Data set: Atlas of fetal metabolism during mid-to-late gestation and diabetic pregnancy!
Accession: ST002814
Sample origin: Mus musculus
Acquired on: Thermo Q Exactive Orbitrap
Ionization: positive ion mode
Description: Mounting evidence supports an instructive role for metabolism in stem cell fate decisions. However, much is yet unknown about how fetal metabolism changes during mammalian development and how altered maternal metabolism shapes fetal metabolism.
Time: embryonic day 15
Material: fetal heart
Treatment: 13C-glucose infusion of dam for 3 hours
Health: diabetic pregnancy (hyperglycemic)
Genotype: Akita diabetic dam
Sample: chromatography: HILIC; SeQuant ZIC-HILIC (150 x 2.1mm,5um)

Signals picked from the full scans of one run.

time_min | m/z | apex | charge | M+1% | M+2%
0.30 | 212.136 | 1.7e4 | - | - | -
0.30 | 212.074 | 1.6e4 | - | - | -
0.30 | 244.227 | 5.1e3 | - | - | -
0.35 | 391.960 | 5.1e3 | - | - | -
0.35 | 312.144 | 3.7e3 | - | - | -
0.46 | 128.082 | 4.6e3 | - | - | -
0.52 | 212.064 | 3.8e4 | - | - | -
0.52 | 179.107 | 5.0e3 | - | - | -
0.52 | 149.060 | 4.9e3 | - | - | -
0.52 | 199.096 | 4.2e3 | - | - | -
0.57 | 190.098 | 4.6e3 | - | - | -
0.57 | 155.081 | 4.1e3 | - | - | -
0.57 | 222.149 | 3.9e3 | - | - | -
0.63 | 425.178 | 4.6e3 | - | - | -
0.68 | 340.122 | 5.7e3 | - | - | -
0.68 | 200.968 | 5.1e3 | - | - | -
0.74 | 212.013 | 3.1e4 | - | - | -
0.74 | 234.115 | 6.2e3 | - | - | -
0.74 | 118.100 | 4.6e3 | - | - | -
0.74 | 239.128 | 4.4e3 | - | - | -
0.74 | 181.122 | 4.4e3 | - | - | -
0.80 | 212.176 | 3.1e4 | - | - | -
0.80 | 226.159 | 5.6e3 | - | - | -
0.80 | 230.248 | 4.6e3 | - | - | -
0.80 | 536.164 | 4.1e3 | - | - | -
0.86 | 128.071 | 5.5e3 | - | - | -
0.86 | 299.160 | 4.2e3 | - | - | -
0.91 | 212.138 | 1.8e4 | - | - | -
0.91 | 198.149 | 4.6e3 | - | - | -
0.91 | 421.173 | 4.1e3 | - | - | -
0.91 | 210.185 | 4.0e3 | - | - | -
0.91 | 439.210 | 3.8e3 | - | - | -
0.97 | 171.120 | 7.0e3 | - | - | -
0.97 | 243.137 | 6.0e3 | - | - | -
0.97 | 366.210 | 4.4e3 | - | - | -
0.97 | 462.145 | 4.3e3 | - | - | -
0.97 | 155.118 | 4.2e3 | - | - | -
0.97 | 226.097 | 4.1e3 | - | - | -
1.03 | 211.848 | 5.2e3 | - | - | -
1.03 | 287.221 | 3.9e3 | - | - | -
